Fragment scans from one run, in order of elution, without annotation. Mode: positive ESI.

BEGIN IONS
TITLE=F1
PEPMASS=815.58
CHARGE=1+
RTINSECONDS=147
193.8502 1
230.2426 1
515.0623 1
694.7438 1
815.5804 100
END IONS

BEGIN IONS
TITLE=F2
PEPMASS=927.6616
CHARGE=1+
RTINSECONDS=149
64.4037 1
927.6611 100
END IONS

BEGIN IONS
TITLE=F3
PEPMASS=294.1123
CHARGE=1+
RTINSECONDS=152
156.0442 3
186.0548 48
187.0577 3
279.0884 1
294.1121 100
END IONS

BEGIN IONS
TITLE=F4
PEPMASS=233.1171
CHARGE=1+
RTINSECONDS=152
151.0754 5
158.0725 4
159.0799 5
171.0804 4
172.0881 24
173.0597 4
173.0956 8
174.0680 6
174.1038 23
175.1112 4
176.0832 3
177.0909 6
184.0881 17
185.0596 3
187.1479 3
188.0831 75
189.0896 16
190.0986 6
200.0830 17
202.0989 7
203.1065 100
204.1100 10
205.1222 23
206.1253 3
215.1065 45
215.1423 3
216.1098 4
233.1170 63
END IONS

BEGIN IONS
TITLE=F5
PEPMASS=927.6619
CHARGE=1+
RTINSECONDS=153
64.4046 3
927.6609 100
END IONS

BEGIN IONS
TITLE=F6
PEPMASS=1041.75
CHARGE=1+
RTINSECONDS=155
1040.7452 91
1041.7474 100
END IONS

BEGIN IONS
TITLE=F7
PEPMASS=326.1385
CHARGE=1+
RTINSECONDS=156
64.0298 5
114.0914 3
131.0490 3
133.0645 6
135.0440 19
137.0595 15
143.0490 7
149.0594 3
151.0752 3
163.0751 12
173.0595 17
190.0860 100
191.0895 7
237.0911 3
253.0853 4
265.0858 4
278.0933 8
283.0962 6
294.0880 5
295.0962 11
309.1117 2
326.1378 9
END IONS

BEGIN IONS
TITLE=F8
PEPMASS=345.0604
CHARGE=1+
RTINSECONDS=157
114.0914 18
285.0386 11
286.0443 2
301.0348 3
312.0259 3
313.0338 100
314.0395 17
315.0129 10
329.0291 6
330.0364 95
331.0401 7
345.0600 81
END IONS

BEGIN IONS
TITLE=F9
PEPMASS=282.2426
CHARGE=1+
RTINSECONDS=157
55.0548 2
62.0606 11
69.0705 4
74.0605 48
81.0703 100
82.0736 2
89.0600 2
93.0702 11
95.0857 47
105.0701 20
107.0856 28
109.1013 54
119.0855 23
121.1011 10
123.1170 12
133.1009 16
135.1167 8
147.1165 45
161.1326 17
163.1482 8
175.1478 12
203.1791 59
204.1814 2
264.2317 70
265.2355 7
END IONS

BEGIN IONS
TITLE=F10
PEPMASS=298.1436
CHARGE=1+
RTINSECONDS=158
63.9575 7
114.0912 2
121.0648 100
122.0682 4
135.0439 7
135.0806 4
143.0489 14
149.0598 3
159.0802 8
173.0595 28
174.0629 2
176.0701 2
223.1113 10
251.1063 14
281.1166 31
282.1211 3
298.1427 5
END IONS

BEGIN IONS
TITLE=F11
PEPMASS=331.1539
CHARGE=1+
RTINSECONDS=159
91.0544 15
114.0914 16
119.0492 19
129.0699 13
135.0802 7
137.0595 99
149.0593 17
151.0751 100
152.0783 7
157.0644 22
161.0589 16
163.0754 29
167.0850 7
174.0674 10
189.0906 30
195.0804 27
209.0964 7
221.0599 13
221.0955 15
223.0750 21
225.0898 14
227.1063 59
253.0854 23
253.1215 34
255.1009 30
267.1012 11
272.1039 10
285.1116 29
END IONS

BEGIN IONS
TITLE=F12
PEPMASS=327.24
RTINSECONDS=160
69.0704 3
79.0547 2
96.0810 5
113.1073 2
114.0914 100
115.0947 7
131.0489 4
133.0647 7
137.0595 16
151.0752 3
163.0751 12
209.1641 5
227.1754 2
228.1589 7
END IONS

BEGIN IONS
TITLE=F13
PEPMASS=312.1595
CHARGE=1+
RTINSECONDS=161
114.0914 9
121.0648 100
122.0678 4
135.0439 11
135.0803 13
143.0489 11
149.0592 2
159.0802 9
173.0595 34
174.0641 2
190.0861 6
211.1116 10
223.1113 9
239.1063 12
251.1063 14
269.1167 22
270.1201 2
281.1168 48
282.1204 5
283.1306 2
312.1590 50
END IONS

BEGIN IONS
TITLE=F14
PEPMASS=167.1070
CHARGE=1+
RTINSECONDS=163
61.0113 5
69.0704 6
71.0497 8
79.0217 6
79.0548 15
81.0704 13
83.0497 5
84.9601 13
93.0703 21
95.0860 6
97.0653 16
105.0703 7
107.0858 100
108.0894 6
109.0650 28
115.9643 13
117.9598 9
121.1013 31
123.0803 7
125.0599 6
134.9198 12
139.1115 12
142.9669 12
143.9667 7
149.0233 8
149.0961 45
157.0108 18
167.1065 37
END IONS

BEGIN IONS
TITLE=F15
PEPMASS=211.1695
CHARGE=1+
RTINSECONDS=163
62.0606 4
67.0549 4
71.0498 51
79.0548 8
81.0703 20
83.0494 3
93.0704 9
95.0495 4
95.0861 21
99.0443 14
99.0809 4
105.0702 30
107.0859 100
108.0893 4
109.1015 13
119.0856 10
121.1014 8
123.1171 11
125.0962 11
133.1011 15
135.1168 33
141.1277 4
147.1166 3
151.1115 4
153.1275 4
175.1481 24
188.9253 4
193.1588 4
END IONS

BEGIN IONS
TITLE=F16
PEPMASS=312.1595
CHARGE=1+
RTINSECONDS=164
114.0915 2
121.0647 100
122.0684 2
135.0440 9
135.0803 11
143.0488 9
159.0801 9
173.0593 31
190.0862 6
211.1112 13
223.1106 12
239.1063 14
251.1060 14
269.1163 23
281.1165 49
282.1201 5
312.1589 50
END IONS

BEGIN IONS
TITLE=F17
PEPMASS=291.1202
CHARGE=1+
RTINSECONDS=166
69.0703 23
79.0545 34
81.0701 40
95.0858 42
105.0699 26
107.0853 23
109.0648 30
119.0859 22
131.0855 20
135.0803 43
145.1008 22
147.0802 23
149.0954 76
159.1158 22
185.1313 29
291.1187 100
END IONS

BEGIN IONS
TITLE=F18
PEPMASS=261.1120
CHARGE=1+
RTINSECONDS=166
131.0855 5
141.0696 9
157.0644 4
158.0725 2
159.0802 11
169.0644 11
170.0721 6
174.0674 9
175.0741 3
186.0672 14
187.0730 3
189.0907 45
190.0938 5
191.1063 5
201.0907 100
202.0938 10
219.1012 62
220.1042 5
261.1092 9
END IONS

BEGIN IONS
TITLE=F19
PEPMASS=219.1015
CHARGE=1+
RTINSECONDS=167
95.0859 6
107.0854 7
119.0854 6
121.1012 6
129.0697 12
131.0854 28
133.1011 7
134.9562 6
141.0695 14
145.1010 10
150.9507 8
157.0645 19
158.0725 6
159.0804 28
159.1170 11
169.0640 12
173.1321 7
174.0672 43
175.0747 16
186.0676 11
189.0907 100
190.0941 10
191.1064 6
192.9616 7
201.0906 37
201.1639 9
202.0949 5
219.1010 48
END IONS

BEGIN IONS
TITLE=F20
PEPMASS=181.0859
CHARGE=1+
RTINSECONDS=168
57.0339 10
61.0112 5
81.0701 5
84.9599 19
91.0544 23
93.0701 39
95.0494 9
103.0541 12
107.0856 13
111.0442 11
111.9688 9
116.9720 22
119.0492 10
121.0648 53
121.1013 17
125.0600 5
135.0802 5
135.1166 5
137.0593 4
138.0670 5
149.0594 17
152.9515 5
157.0103 21
163.0748 5
163.1113 6
166.0623 41
174.9850 29
181.0856 100
END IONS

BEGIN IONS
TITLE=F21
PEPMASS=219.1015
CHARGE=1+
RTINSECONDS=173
81.0703 8
95.0856 4
105.0702 9
119.0854 11
121.1013 10
129.0695 13
131.0851 34
133.1009 8
134.9557 10
141.0695 15
145.1009 12
150.9509 9
157.0641 18
159.0802 33
159.1170 13
161.0962 7
169.0641 17
173.1320 10
174.0670 44
175.0743 15
186.0674 13
189.0905 100
190.0942 8
191.1068 7
192.9626 9
201.0905 44
201.1629 14
219.1009 46
END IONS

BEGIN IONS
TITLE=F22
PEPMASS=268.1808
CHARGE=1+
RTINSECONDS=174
74.0969 100
75.1002 3
175.1227 14
195.0913 46
196.0945 4
268.1802 15
END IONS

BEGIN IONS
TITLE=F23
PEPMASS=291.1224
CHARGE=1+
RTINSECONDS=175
81.0703 17
93.0701 5
107.0857 6
109.0648 5
119.0859 5
129.0698 5
131.0854 16
135.0808 4
145.1018 5
149.0963 6
157.0644 4
159.0802 18
161.0958 5
170.0723 16
171.0803 13
187.0752 24
189.0908 12
198.0672 11
199.0748 10
204.0778 12
216.0775 26
217.0836 4
221.1169 6
231.1012 77
232.1044 6
249.1119 100
250.1142 5
291.1223 36
END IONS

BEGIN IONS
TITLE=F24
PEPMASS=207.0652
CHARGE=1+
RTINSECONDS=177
71.0495 1
91.0543 1
105.0698 1
107.0857 1
109.1012 1
115.9643 5
119.0854 1
121.1010 1
123.0800 1
133.1013 1
136.0517 6
137.0956 1
147.0799 1
147.1168 3
149.0958 4
151.0749 2
161.0591 1
161.1325 1
164.0464 28
165.0504 1
174.9840 1
177.0532 1
184.9691 11
189.1275 2
192.0413 35
193.0445 1
201.9424 1
207.0648 100
END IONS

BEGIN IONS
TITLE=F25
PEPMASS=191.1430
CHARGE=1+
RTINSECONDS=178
61.0111 9
69.0703 7
71.0498 10
81.0702 8
85.0651 6
93.0700 9
95.0493 12
95.0857 13
105.0700 13
105.9631 8
107.0856 33
109.0650 17
109.1013 74
119.0857 8
121.0645 8
121.1011 22
123.0801 9
131.0854 35
133.1011 27
135.0802 87
135.1162 6
145.1013 13
147.1168 15
149.0959 18
149.1325 12
158.1085 7
173.1322 53
191.1427 100
END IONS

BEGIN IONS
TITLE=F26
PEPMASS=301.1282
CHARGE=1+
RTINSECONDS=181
55.0184 4
67.0548 9
69.0704 4
79.0546 8
81.0702 4
83.0496 5
85.0652 4
95.0493 23
97.0287 5
97.0650 7
105.0334 4
107.0495 4
111.0442 12
113.0598 7
123.0441 16
125.0596 4
139.0388 7
139.0753 10
141.0544 21
143.0492 4
151.0751 100
152.0789 5
161.0960 4
189.0908 10
207.0653 5
217.0858 4
235.0960 34
236.1003 2
END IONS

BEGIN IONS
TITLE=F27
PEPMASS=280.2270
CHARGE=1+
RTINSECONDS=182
56.0500 7
64.0409 21
67.0547 3
69.0704 2
74.0605 100
81.0703 36
83.0860 2
93.0701 8
95.0858 13
105.0701 21
107.0856 13
109.1013 7
119.0856 31
121.0650 2
121.1011 10
131.0852 6
133.1012 10
145.1010 29
147.1168 5
149.0229 8
159.1164 24
161.1320 5
163.1481 7
173.1328 6
175.1477 24
201.1633 35
219.1743 5
280.2263 28
END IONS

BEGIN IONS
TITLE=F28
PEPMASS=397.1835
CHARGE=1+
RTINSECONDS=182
69.0704 2
81.0701 2
97.1133 1
109.1017 2
114.0914 23
123.0562 1
135.1168 2
160.1190 1
190.1307 1
209.1654 2
245.0626 37
246.0682 2
309.1157 1
397.1824 100
END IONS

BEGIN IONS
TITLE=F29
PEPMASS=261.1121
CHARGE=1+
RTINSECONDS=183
63.8889 18
63.8925 6
95.0854 2
131.0856 7
141.0697 8
145.1011 2
157.0648 3
159.0803 8
169.0647 7
170.0717 3
174.0677 8
175.0755 3
186.0673 13
189.0908 36
190.0939 3
191.1059 3
201.0905 100
202.0946 9
217.0862 3
219.1011 58
220.1051 2
261.1082 5
END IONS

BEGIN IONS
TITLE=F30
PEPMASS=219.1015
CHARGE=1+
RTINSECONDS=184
81.0702 17
93.0702 19
95.0858 19
105.0700 28
107.0857 26
109.1010 10
119.0856 20
121.1013 9
131.0850 32
133.1009 19
134.9559 19
135.1169 10
141.0701 10
145.1007 39
150.9510 24
157.0651 11
159.0804 21
159.1157 39
161.1322 24
163.1110 9
173.1322 21
174.0673 52
175.0751 23
189.0906 100
192.9619 16
201.0903 39
201.1633 29
219.1011 54
END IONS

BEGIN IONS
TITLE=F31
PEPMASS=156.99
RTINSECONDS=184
53.9397 9
72.9376 6
74.9380 30
78.9974 13
86.9734 2
92.9484 10
97.0078 29
106.9921 76
110.0713 5
113.9637 6
114.9655 4
115.9641 100
116.9716 2
125.0024 94
126.9553 13
133.9499 7
133.9744 20
142.0776 3
144.9657 5
151.9605 2
END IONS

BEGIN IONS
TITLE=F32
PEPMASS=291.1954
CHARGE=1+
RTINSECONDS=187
55.0184 12
79.0545 16
81.0701 23
83.0859 21
91.0547 17
93.0702 48
95.0489 11
95.0858 27
98.9761 12
105.0701 19
107.0858 24
109.0648 15
119.0854 48
121.0654 17
121.1008 22
131.0853 15
133.1008 14
135.0802 49
143.0847 13
145.1006 23
147.0799 16
147.1161 14
149.0957 54
151.0751 16
161.0958 13
188.8708 11
273.1844 45
291.1941 100
END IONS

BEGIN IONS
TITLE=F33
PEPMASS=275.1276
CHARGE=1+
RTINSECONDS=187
55.0548 3
67.0547 4
81.0702 10
93.0701 3
95.0858 6
105.0700 16
107.0495 4
107.0858 9
109.1014 4
117.0699 3
119.0856 14
121.1011 3
133.1012 14
145.1010 5
147.1166 13
173.1322 4
184.0886 10
188.0822 20
200.0831 14
201.0907 4
203.1064 35
205.1217 9
208.8831 4
215.1064 100
216.1095 4
226.8929 4
233.1166 50
275.1270 13
END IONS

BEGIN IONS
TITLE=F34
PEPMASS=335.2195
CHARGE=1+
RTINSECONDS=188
114.0915 5
135.0792 2
151.1791 2
292.0584 5
320.0547 3
321.0625 39
335.2184 100
END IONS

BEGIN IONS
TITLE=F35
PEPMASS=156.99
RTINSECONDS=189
53.9397 9
72.9376 4
73.9380 2
74.9380 29
78.9974 11
88.9527 3
90.9482 2
92.9483 10
97.0078 25
106.9921 61
110.0714 5
113.9640 5
114.9658 4
115.9641 100
116.9720 2
125.0025 80
126.9553 10
133.9499 5
133.9745 20
144.9657 4
151.9603 2
END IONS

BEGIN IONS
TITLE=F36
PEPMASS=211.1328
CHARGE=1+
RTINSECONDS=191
55.0185 12
55.0548 7
67.0547 30
69.0704 30
71.0495 11
79.0545 21
81.0703 100
83.0495 14
83.0860 16
85.0651 11
91.0545 40
93.0700 22
95.0494 16
95.0858 19
97.0649 22
105.0700 51
107.0857 27
109.0649 19
119.0854 63
121.1012 31
123.1167 44
131.0852 11
133.1011 23
147.1165 94
157.1010 36
165.1273 15
175.1118 26
184.1694 7
END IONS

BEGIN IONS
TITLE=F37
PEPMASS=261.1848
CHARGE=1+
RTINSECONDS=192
81.0705 2
83.0860 2
93.0703 5
95.0857 7
97.1013 4
105.0701 2
109.1012 13
121.0648 100
122.0683 5
133.1012 2
135.0803 4
135.1167 5
145.1012 2
147.0801 43
148.0838 2
157.1010 5
159.0804 13
159.1164 5
161.0958 40
162.0991 2
173.0959 22
174.1000 2
175.1112 4
187.1112 20
199.1478 4
201.1270 7
201.1643 4
243.1732 2
END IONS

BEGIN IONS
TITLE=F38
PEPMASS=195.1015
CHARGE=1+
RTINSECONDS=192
55.9350 10
61.0111 9
72.9376 7
79.0216 6
79.0545 5
81.0702 16
90.9479 17
93.0702 10
95.0858 8
103.0545 6
105.0700 5
105.9170 7
107.0492 100
107.0857 8
118.9248 22
135.0437 5
135.0802 45
135.1166 21
136.9353 12
149.1320 5
151.9586 9
154.0620 6
163.0750 90
166.9948 9
167.0699 27
177.1270 6
185.0054 7
195.1017 22
END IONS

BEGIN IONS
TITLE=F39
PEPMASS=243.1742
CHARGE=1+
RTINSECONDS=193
55.0548 23
69.0704 12
81.0701 21
83.0858 18
95.0858 21
97.1014 23
105.0703 4
107.0858 5
109.1013 76
110.1044 5
121.0648 100
121.1014 12
133.0647 14
135.0803 9
135.1167 5
145.1011 5
147.0802 76
148.0836 5
159.0801 49
161.0958 83
162.0987 4
173.0959 92
174.0995 9
175.1118 11
187.1115 50
201.1264 16
209.8847 5
243.1736 51
END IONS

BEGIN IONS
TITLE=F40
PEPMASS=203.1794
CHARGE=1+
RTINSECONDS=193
55.0547 5
69.0701 11
81.0701 23
83.0859 3
84.9600 32
91.0543 5
93.0700 14
95.0858 57
102.9702 3
105.0701 50
107.0857 26
109.1014 46
119.0856 44
121.1014 17
123.1169 6
133.1012 49
143.0855 4
145.1011 10
147.1165 62
159.1164 5
161.0960 5
161.1327 31
175.1120 4
175.1479 15
179.9538 3
180.9838 4
185.1318 5
203.1793 100
END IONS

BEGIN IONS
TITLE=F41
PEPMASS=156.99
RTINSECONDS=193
53.9397 9
72.9376 4
74.9380 27
78.9973 9
92.9483 9
97.0078 25
106.9921 60
110.0713 5
113.9638 5
114.9656 4
115.9641 100
116.9729 2
125.0024 85
126.9553 11
133.9500 5
133.9744 20
142.0775 3
144.9657 3
151.9601 2
END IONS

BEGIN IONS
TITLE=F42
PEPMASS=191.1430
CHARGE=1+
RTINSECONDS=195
67.0547 14
69.0703 9
71.0496 34
81.0703 9
85.0651 14
91.0544 12
93.0702 14
95.0857 17
97.0650 17
105.0700 30
105.9631 12
107.0856 85
109.0650 9
109.1012 74
119.0855 17
121.0648 10
121.1010 69
123.0805 20
131.0853 48
133.1010 48
135.0802 24
135.1166 13
145.1012 22
147.1166 34
149.1324 24
150.9510 13
173.1322 54
191.1427 100
END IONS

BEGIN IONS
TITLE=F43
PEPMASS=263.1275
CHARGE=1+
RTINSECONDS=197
55.9350 3
62.0606 6
74.0604 3
81.0384 3
81.0705 6
95.0860 5
97.0651 11
107.0854 4
109.0649 6
109.1010 4
119.0860 3
121.1009 4
131.0854 6
133.1005 3
135.1171 5
143.0854 33
145.1009 59
146.1043 5
159.1166 95
160.1202 18
171.0801 45
171.1168 3
175.0750 100
177.0912 12
189.1273 3
201.1633 5
203.1065 13
217.1217 3
END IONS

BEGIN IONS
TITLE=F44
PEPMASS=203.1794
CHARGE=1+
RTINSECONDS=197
67.0547 5
69.0703 14
81.0702 26
83.0858 3
84.9601 24
91.0547 4
93.0702 10
95.0858 47
105.0701 57
107.0857 25
109.1013 39
117.0698 4
119.0855 37
121.1009 17
123.1170 10
133.1010 43
135.1169 4
143.0852 9
145.1013 8
147.1166 71
157.1013 3
159.1159 3
161.1322 31
171.0801 5
175.1474 10
180.9832 8
185.1326 4
203.1791 100
END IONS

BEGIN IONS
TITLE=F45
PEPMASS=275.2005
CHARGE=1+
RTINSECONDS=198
55.0548 19
67.0547 24
69.0703 18
79.0546 20
81.0703 44
83.0858 15
91.0545 35
93.0702 34
95.0856 31
105.0701 75
107.0858 36
109.1012 19
119.0856 75
121.1011 25
131.0858 25
133.1010 94
135.0806 11
135.1168 16
145.1008 29
147.1166 64
149.0963 21
159.1168 23
161.1321 15
173.1326 22
208.8825 13
226.8933 12
257.1899 15
275.2000 100
END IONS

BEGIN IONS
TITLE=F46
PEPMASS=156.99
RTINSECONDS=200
53.9397 7
72.9375 6
73.9380 2
74.9380 29
78.9974 11
90.9479 2
92.9483 9
97.0078 26
106.9921 67
110.0714 7
113.9640 4
114.9656 4
115.9641 100
125.0024 86
126.9553 11
133.9499 6
133.9744 20
142.0777 4
144.9657 4
151.9605 3
END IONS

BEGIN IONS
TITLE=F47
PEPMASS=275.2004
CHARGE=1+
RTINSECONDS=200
55.0549 21
67.0547 29
69.0704 19
79.0546 26
81.0703 41
83.0859 17
91.0545 38
93.0701 34
95.0857 30
105.0700 71
107.0857 38
109.1013 20
117.0701 11
119.0855 67
121.1011 27
131.0853 23
133.1010 100
134.1045 14
135.1168 12
145.1010 29
147.1166 55
149.0956 14
159.1166 18
161.1322 15
163.1111 11
173.1321 12
257.1901 12
275.2002 73
END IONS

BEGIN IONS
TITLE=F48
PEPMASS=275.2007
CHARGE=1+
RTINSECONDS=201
55.0549 17
67.0549 28
69.0704 19
79.0548 21
81.0704 36
83.0861 16
91.0547 37
93.0702 30
95.0860 30
105.0702 75
107.0858 35
109.1015 17
119.0857 61
121.1014 24
131.0856 24
133.1012 100
135.0805 11
135.1168 13
137.0958 11
145.1010 30
147.1168 59
149.0961 17
159.1167 19
161.1323 17
163.1117 18
173.1327 14
257.1903 13
275.2005 91
END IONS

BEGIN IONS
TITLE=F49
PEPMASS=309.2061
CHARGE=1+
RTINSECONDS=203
67.0547 6
69.0705 7
79.0547 9
81.0703 30
85.0652 16
93.0704 20
95.0859 33
105.0700 6
107.0856 29
109.0651 7
109.1016 14
119.0854 32
121.1012 100
123.0803 7
131.0852 9
135.1167 8
137.0961 9
145.1012 29
157.1012 21
159.1168 9
171.1166 17
185.1326 9
201.1642 7
203.1791 21
227.1791 49
231.1733 6
245.1896 36
273.1847 7
END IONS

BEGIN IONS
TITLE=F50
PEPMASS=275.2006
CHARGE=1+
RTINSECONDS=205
55.0548 22
67.0548 29
69.0704 22
79.0545 20
81.0703 50
83.0860 14
91.0545 48
93.0702 44
95.0859 41
105.0701 96
107.0859 31
109.1013 17
117.0698 15
119.0857 85
121.1011 29
131.0854 27
133.1011 86
135.1168 16
145.1011 35
147.1167 89
149.0959 16
159.1166 29
161.1324 26
173.1321 18
203.1065 16
215.1066 49
233.1160 20
275.2005 100
END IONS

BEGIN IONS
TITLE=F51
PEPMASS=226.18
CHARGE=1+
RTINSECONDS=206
55.0548 25
57.0705 22
67.0548 20
69.0704 34
71.0861 11
79.0546 11
81.0703 61
83.0859 71
93.0702 27
95.0858 57
97.0649 16
97.1014 44
100.0759 17
107.0856 43
109.1015 12
110.0967 12
111.0805 18
114.0913 13
121.1011 37
124.1123 18
131.0853 11
135.1167 12
138.1277 13
163.1479 50
173.1325 12
180.1744 100
181.1584 14
226.1796 29
END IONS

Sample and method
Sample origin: Euphorbiaceae
Instrument: Q-Exactive Plus
Study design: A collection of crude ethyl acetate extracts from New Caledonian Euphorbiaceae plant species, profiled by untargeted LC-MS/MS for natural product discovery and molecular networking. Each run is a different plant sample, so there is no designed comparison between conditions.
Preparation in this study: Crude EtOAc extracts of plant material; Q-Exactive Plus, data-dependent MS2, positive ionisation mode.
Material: plant crude extract
Setting: New Caledonia
Extract: ethyl acetate
Method: Q-Exactive Plus, ddMS2, positive mode
Study: New Caledonian Euphorbiaceae part1
Accession: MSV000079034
